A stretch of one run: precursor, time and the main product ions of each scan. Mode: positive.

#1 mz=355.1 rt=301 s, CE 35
267.0/100
336.8/28
284.9/11
354.8/4
311.0/3
339.2/3
261.0/2

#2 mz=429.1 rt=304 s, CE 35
341.0/100
410.8/94
374.9/12
411.8/10
428.8/8
335.0/7
358.5/7
393.1/6
384.9/6
357.0/5
392.5/5
409.1/4
387.8/3
386.1/3
315.0/2
390.9/2
297.3/2

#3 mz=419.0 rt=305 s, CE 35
400.9/100
403.0/11
419.0/7
330.0/5
382.8/4
398.9/4
401.8/4
390.7/3
375.1/3
372.9/3
331.0/2

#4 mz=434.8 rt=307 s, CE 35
416.9/100
415.9/48
415.2/20
399.0/14
434.8/12
390.9/11
363.1/10
380.8/10
389.9/6
391.8/6
341.0/6
407.8/4
417.8/4
396.8/4
389.0/4
376.9/3
398.1/3
372.0/3

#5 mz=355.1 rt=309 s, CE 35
267.0/100
336.8/26
284.9/15
354.8/5
339.2/4
337.8/3

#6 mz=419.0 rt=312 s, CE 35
400.9/100
403.1/15
401.9/6
399.0/6
418.9/6
330.1/5
382.9/4
374.8/4
373.0/3
324.9/2
377.8/2

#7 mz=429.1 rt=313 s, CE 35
341.0/100
410.8/86
411.9/11
428.7/10
374.7/10
358.0/8
385.1/8
358.9/6
393.0/6
409.0/6
334.9/5
391.0/5
392.0/4
382.7/4
394.0/4
387.9/3
401.9/3
413.1/3

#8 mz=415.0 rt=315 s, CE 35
396.9/100
327.0/88
344.6/11
414.8/10
378.9/7
398.0/7
371.0/5
320.9/4
338.8/3
399.1/2

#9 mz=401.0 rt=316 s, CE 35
385.0/100
382.8/73
385.9/24
400.7/13
382.2/11
383.8/8
356.9/5
381.3/5
365.0/5
307.1/5
373.9/4
354.7/3
359.7/3
372.6/2
380.4/2

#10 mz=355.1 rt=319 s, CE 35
267.1/100
336.9/34
284.9/9
354.8/6
339.1/4
338.0/2

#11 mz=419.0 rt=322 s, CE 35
401.0/100
403.1/17
418.8/13
400.3/9
402.0/7
382.9/6
324.9/5
372.8/5
375.0/3
363.0/3
331.0/3
398.9/3
330.0/3
381.0/2
390.9/2
329.1/2

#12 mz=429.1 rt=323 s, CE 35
410.8/100
341.0/94
374.9/16
393.0/9
358.6/8
411.8/7
384.9/5
429.3/4
385.9/4
354.5/3
390.9/3
334.9/2
388.0/2
409.0/2
297.2/2

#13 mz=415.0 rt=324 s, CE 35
397.0/100
327.1/100
414.8/16
344.6/10
396.3/9
397.9/8
379.0/5
370.8/4
369.0/4
386.8/4
395.0/4
398.9/3
320.7/3
379.8/2
387.7/2
413.5/2

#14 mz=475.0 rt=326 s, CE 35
456.8/100
439.0/11
454.5/7
475.1/6
458.0/6
381.2/5
433.7/4
428.9/4
389.2/3
430.8/3
360.9/3
436.9/3
380.5/3
459.3/2
431.8/2

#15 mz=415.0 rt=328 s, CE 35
326.9/100
396.8/95
414.9/11
370.9/8
395.0/6
320.8/6
344.5/5
397.8/5
378.7/5
371.9/4
399.1/4
345.1/3
374.1/3
387.1/3
368.9/3
342.9/2
352.7/2
338.7/2

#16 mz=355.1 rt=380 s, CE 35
267.0/100
337.1/23
284.9/14
339.1/5
269.1/4
354.8/3
336.5/3
318.9/2

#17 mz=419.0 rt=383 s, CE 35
400.9/100
418.8/12
403.1/11
401.9/9
375.0/6
383.0/6
329.9/5
377.9/3
325.0/3
357.0/3
399.0/3
375.9/3
372.9/2

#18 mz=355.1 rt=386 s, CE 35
266.9/100
336.8/34
285.1/10
339.1/5
354.8/4
337.8/3

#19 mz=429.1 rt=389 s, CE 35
410.8/100
341.0/87
374.9/18
393.0/10
411.8/9
428.9/7
409.0/6
358.4/6
383.0/5
392.3/4
357.4/4
370.8/3
385.8/3
359.1/3
384.9/3
393.9/3
333.2/3
332.4/3

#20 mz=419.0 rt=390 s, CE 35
401.0/100
403.0/16
400.4/15
418.8/9
401.9/8
383.0/3
366.9/3
372.9/3
378.0/3
330.1/2
390.7/2
329.1/2
375.1/2
398.9/2

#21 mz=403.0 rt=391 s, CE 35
384.9/100
387.0/80
385.9/18
384.2/14
402.9/11
387.8/9
358.9/8
383.0/8
367.1/5
308.9/4
375.1/4
366.2/3
359.9/3
374.3/3
356.9/2
361.8/2
338.9/2
389.0/2

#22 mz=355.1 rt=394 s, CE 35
267.0/100
336.8/30
285.0/13
355.0/4
339.1/3
338.0/3
310.9/2

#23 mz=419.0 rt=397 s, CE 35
401.0/100
403.1/22
382.8/8
374.8/5
329.6/5
401.9/5
418.8/4
330.3/3
372.8/2
333.1/2
324.9/2
377.9/2

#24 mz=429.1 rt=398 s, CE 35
341.1/100
411.0/63
411.9/16
410.4/10
375.0/10
393.0/9
358.2/8
384.9/5
385.9/4
409.0/4
398.6/4
388.0/3
393.9/3
359.0/2
392.3/2
382.8/2

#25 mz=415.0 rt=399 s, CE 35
326.9/100
396.9/64
378.9/12
414.9/10
344.5/8
398.0/8
345.1/6
371.2/4
399.1/4
394.8/3
368.9/3
288.9/3
384.9/2
373.9/2

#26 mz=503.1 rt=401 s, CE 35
484.8/100
281.0/51
466.8/18
415.1/17
502.9/9
485.9/9
464.7/7
444.8/7
456.9/6
341.1/6
459.7/5
458.6/5
265.2/5
440.3/4
298.5/4
449.1/4
434.8/4
443.0/4

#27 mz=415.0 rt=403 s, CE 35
327.0/100
396.8/49
344.7/14
414.8/10
370.8/5
398.0/4
398.9/4
387.7/4
378.9/4
369.0/2

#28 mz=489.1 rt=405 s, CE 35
401.2/100
471.0/45
470.3/16
451.2/9
469.0/8
425.9/8
452.8/7
445.0/5
458.9/5
395.0/5
471.8/5
266.5/4
444.1/4
460.6/3
485.9/3
392.8/3
454.5/3
412.6/3

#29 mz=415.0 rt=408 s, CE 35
327.0/100
396.8/30
344.8/7
399.1/4
397.8/3
343.9/3
415.0/3

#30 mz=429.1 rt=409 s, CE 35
341.0/100
410.9/23
358.8/10
392.8/4
411.8/4
367.5/2

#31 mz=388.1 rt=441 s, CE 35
226.1/100
208.1/96
370.1/52
203.1/49
388.0/13
185.1/11
371.0/11
369.5/10
290.1/9
352.0/8
302.9/7
301.9/6
358.4/6
272.4/6
269.2/5
201.4/4
344.9/4
284.0/3

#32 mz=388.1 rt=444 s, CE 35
208.1/100
369.9/43
226.0/43
203.0/27
358.3/10
388.0/9
368.8/8
344.0/7
371.0/6
359.2/5
329.2/5
343.1/4
312.0/4
328.2/4
185.2/3
287.1/3
326.9/3
165.0/2

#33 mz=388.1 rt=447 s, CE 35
226.0/100
369.9/82
208.2/79
202.9/25
352.1/23
371.1/20
369.2/20
207.5/16
303.0/15
328.2/13
295.2/12
298.7/11
343.8/9
360.1/9
185.2/9
372.9/9
353.1/8
286.4/7

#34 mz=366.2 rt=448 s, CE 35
347.9/100
349.0/40
365.8/18
164.9/14
204.1/13
329.8/12
322.1/12
286.9/11
325.1/10
280.6/10
304.2/9
351.4/7
285.9/6
202.7/6
319.9/6
302.4/5
324.1/5
330.7/4

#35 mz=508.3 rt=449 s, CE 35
490.0/100
491.0/60
489.3/29
413.7/29
414.9/19
393.6/13
464.0/13
463.2/12
508.3/10
394.4/8
472.1/7
383.4/6
421.8/6
491.9/6
371.9/6
448.7/5
473.6/5
474.6/5

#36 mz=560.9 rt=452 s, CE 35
543.0/100
446.7/85
467.0/56
541.9/37
466.0/34
425.0/23
516.8/23
159.0/19
424.1/17
422.7/14
560.8/13
484.8/12
543.9/9
480.0/9
515.2/8
533.9/8
497.0/8
499.2/8

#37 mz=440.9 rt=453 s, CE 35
422.9/100
159.0/68
421.9/61
424.0/51
347.1/23
327.0/20
346.0/15
404.7/6
355.0/6
396.1/5
396.9/5
421.1/4
325.9/4
304.8/4
343.9/4
395.4/4
328.9/4
414.8/4

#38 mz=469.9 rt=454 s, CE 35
451.9/100
450.8/21
355.0/18
374.8/12
333.0/9
426.0/8
356.0/8
469.9/7
428.9/7
357.1/6
375.9/6
405.2/5
434.0/5
413.6/5
334.0/4
370.0/3
398.2/3
311.6/3

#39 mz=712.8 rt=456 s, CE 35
576.8/100
598.0/100
599.0/54
694.0/33
575.8/23
618.4/22
668.7/20
694.9/18
615.4/14
485.3/13
695.9/10
590.3/10
431.0/10
676.1/9
580.4/9
562.1/8
616.0/8
614.1/7

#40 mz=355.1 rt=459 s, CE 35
267.0/100
284.8/12
337.0/6
339.0/4
337.9/2
261.0/2

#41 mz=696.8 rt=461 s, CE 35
560.8/100
678.6/12
582.8/8
679.7/6
582.0/3
603.0/3
696.8/3
602.4/2

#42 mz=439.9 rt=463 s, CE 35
422.9/100
158.9/79
421.9/70
423.9/38
327.0/18
440.0/17
421.3/16
346.7/15
399.9/14
397.0/12
396.0/10
326.1/9
345.3/6
364.8/6
342.0/5
381.2/5
304.9/5
368.0/5

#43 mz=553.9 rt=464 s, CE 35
536.0/100
439.9/75
159.0/74
438.8/74
535.2/70
458.9/51
417.9/37
459.8/33
536.9/27
509.0/24
441.3/22
465.5/20
438.1/18
553.6/17
495.1/14
482.9/14
482.1/12
417.0/12

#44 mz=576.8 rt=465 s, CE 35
559.0/100
558.3/57
462.2/56
440.0/36
463.0/32
481.8/19
576.8/18
441.0/18
560.2/16
515.7/15
482.9/15
501.9/15
433.4/12
490.2/12
540.7/12
531.9/12
535.1/11
304.9/10

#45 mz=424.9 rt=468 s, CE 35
159.0/100
407.0/24
331.0/13
405.9/13
330.1/7
310.9/3
407.9/3
384.1/3
294.0/3
379.9/2
381.1/2
310.3/2
236.9/2
405.0/2
383.4/2

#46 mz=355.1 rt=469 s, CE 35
267.1/100
285.1/10
339.0/6
336.9/6
284.4/3

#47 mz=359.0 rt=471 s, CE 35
341.0/100
327.0/13
269.9/13
264.9/9
340.4/6
268.1/6
343.1/5
271.1/5
358.9/5
342.1/4
314.9/3
260.9/2
279.9/2
245.2/2
338.8/2

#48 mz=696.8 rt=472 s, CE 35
561.0/100
583.1/8
678.2/5
679.1/5
602.8/3
582.2/3
680.0/3

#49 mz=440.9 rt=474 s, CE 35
421.8/100
158.9/96
422.9/90
423.9/41
346.9/19
327.2/15
326.1/15
345.9/15
440.8/11
395.9/9
399.9/7
417.7/7
399.1/6
396.9/4
329.1/4
355.1/4
367.4/4
413.9/4

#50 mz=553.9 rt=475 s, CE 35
535.9/100
534.9/70
438.6/45
512.9/30
460.1/28
440.1/26
459.1/22
553.5/22
457.7/19
158.9/18
439.4/17
477.2/16
509.5/15
465.0/13
418.0/12
437.4/12
486.5/10
380.6/9

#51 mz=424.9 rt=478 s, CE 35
159.0/100
406.9/28
331.0/13
405.9/7
407.7/4
310.2/4
328.0/4
291.3/3
289.1/3
405.0/3
424.6/3
383.0/2
353.0/2
330.0/2
365.1/2

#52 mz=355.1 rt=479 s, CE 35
267.0/100
284.9/14
336.9/7
339.0/5

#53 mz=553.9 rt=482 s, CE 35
535.8/100
439.9/44
534.8/40
438.8/36
459.9/33
522.0/24
508.9/19
159.0/17
493.2/15
457.9/12
536.9/12
418.0/12
517.1/12
554.0/11
474.1/11
458.8/11
476.7/10
434.6/9

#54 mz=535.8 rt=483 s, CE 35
421.8/100
439.9/29
517.9/17
517.0/11
520.1/8
519.0/8
439.2/5
398.9/3
441.0/3
491.8/2
475.2/2

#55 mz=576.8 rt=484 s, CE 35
558.9/100
462.9/73
483.0/68
557.9/67
440.7/58
559.9/45
482.2/35
461.7/33
531.9/28
480.4/27
576.8/23
439.5/20
502.2/13
515.1/12
556.0/12
517.2/11
383.0/10
294.6/10

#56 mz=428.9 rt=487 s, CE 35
159.0/100
336.9/43
342.0/29
343.1/25
295.0/19
317.0/19
412.9/18
341.1/15
411.9/5
334.8/4
359.2/4
336.3/3
316.1/3
387.0/3
413.9/3
402.7/3
360.4/2

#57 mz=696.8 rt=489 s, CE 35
560.9/100
560.2/11
679.7/7
582.9/6
678.8/5
678.1/4
602.9/3
582.1/3
475.0/2

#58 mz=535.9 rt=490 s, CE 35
422.0/100
439.9/35
421.1/14
517.2/12
519.0/12
517.9/11
439.2/7
441.1/6
520.1/6
516.3/3
500.0/3
438.4/2
535.6/2
507.2/2
398.9/2
467.0/2
431.0/2

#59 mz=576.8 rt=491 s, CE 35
558.7/100
482.9/43
462.1/42
462.9/41
440.7/39
534.5/30
482.1/27
559.6/25
505.6/21
557.7/19
488.3/18
461.2/16
533.1/16
480.0/15
509.9/14
530.9/12
413.5/12
418.3/12

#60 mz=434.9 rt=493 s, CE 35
416.9/100
340.7/79
415.9/35
321.0/18
320.0/17
417.8/13
391.3/11
389.1/9
358.2/9
338.8/9
363.0/8
341.3/8
435.1/7
299.1/6
295.1/6
404.7/5
355.0/4
314.5/4

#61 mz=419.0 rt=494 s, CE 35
400.9/100
403.0/21
304.8/20
324.9/19
402.0/7
330.0/6
418.9/4
329.1/3
339.2/2
294.9/2
346.8/2
328.1/2

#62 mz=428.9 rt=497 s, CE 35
158.9/100
336.9/64
342.0/42
412.9/28
294.9/26
317.0/22
343.0/21
341.0/16
412.0/9
316.4/8
336.2/6
334.6/5
358.9/4
387.0/4
359.9/4
413.9/3

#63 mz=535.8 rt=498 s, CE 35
421.8/100
439.7/37
517.9/22
519.0/16
517.0/9
439.0/9
420.7/5
442.0/5
536.0/4
491.9/4
520.0/3
440.9/3
399.1/2
341.1/2
491.1/2

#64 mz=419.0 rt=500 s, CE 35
400.9/100
304.8/35
324.9/27
403.0/22
330.0/7
401.9/7
329.0/5
375.8/5
283.1/3
308.8/3
338.7/3
323.1/2
374.9/2
331.1/2
342.9/2
327.9/2
398.9/2

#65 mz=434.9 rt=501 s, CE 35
416.9/100
341.0/72
416.1/61
434.7/22
418.0/18
339.8/17
358.7/17
391.2/14
354.8/11
320.8/11
362.9/10
433.4/9
392.6/8
282.9/8
388.1/8
299.1/8
346.1/7
335.2/7

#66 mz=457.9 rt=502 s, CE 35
439.7/100
159.0/86
440.6/33
344.1/27
342.8/26
443.1/22
363.8/20
396.0/17
377.9/16
338.1/12
412.5/11
363.0/10
416.9/10
321.1/9
361.5/8
191.2/8
253.1/6
181.1/6

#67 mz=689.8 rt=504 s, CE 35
672.7/100
576.9/89
575.9/70
596.9/49
595.9/43
592.4/41
554.9/40
577.9/37
673.6/30
594.6/30
527.2/23
324.9/20
620.3/18
630.3/18
547.1/14
441.0/14
611.2/14
600.6/14

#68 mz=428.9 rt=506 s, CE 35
336.8/100
158.9/78
342.2/35
317.0/23
343.2/21
294.9/16
413.1/14
412.4/13
341.0/10
359.4/5
320.9/4
360.2/4
386.8/3
414.1/3
164.8/3

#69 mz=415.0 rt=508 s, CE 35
327.0/100
300.8/21
397.0/17
320.9/9
344.6/9
397.9/8
396.2/6
371.0/3
399.2/3
316.7/2
334.9/2

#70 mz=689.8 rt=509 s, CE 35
576.9/100
672.2/48
575.9/35
673.0/28
555.1/23
639.4/22
596.7/21
554.4/21
595.4/17
615.4/15
558.5/14
533.0/12
630.7/12
603.8/12
594.5/10
593.5/10
223.2/9
304.9/8

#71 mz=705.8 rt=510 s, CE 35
688.7/100
592.8/95
570.9/77
570.2/40
610.5/24
591.8/22
686.5/20
617.2/19
545.6/18
494.7/17
612.9/17
689.7/17
423.8/16
520.7/16
662.0/15
434.4/14
692.1/14
497.0/14

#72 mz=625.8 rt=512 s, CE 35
606.9/100
510.8/73
607.8/69
511.9/59
488.8/38
608.8/34
531.9/27
605.6/18
531.0/17
584.4/15
553.0/15
562.7/15
490.0/14
544.8/13
589.2/13
596.6/12
515.2/11
581.2/11

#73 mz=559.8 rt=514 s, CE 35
541.8/100
465.4/65
540.9/59
424.0/53
445.1/29
446.0/29
542.7/21
512.7/18
518.0/14
440.7/13
461.5/13
423.3/13
466.2/12
559.8/12
479.3/9
482.1/9
484.9/8
353.0/8

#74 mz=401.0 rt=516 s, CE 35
385.0/100
382.7/40
386.0/26
286.9/14
383.9/12
307.0/9
302.9/9
248.8/2
356.9/2
400.7/2

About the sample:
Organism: Homo sapiens
Mass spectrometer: Thermo LTQ XL
Preparation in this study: Sweat pooled, frozen, lyophilized; SDS-PAGE in 2 gels (175 ug peptides or 2 ug protein), slices excised, in-gel digested, reversed-phase nanoLC-MS/MS (Easy-Spray PepMap) on LTQ XL.
This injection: method: gel loaded with 175ug_Peptide; material: sweat; treatment: exercise on treadmill; fraction: gel slice 10
Project: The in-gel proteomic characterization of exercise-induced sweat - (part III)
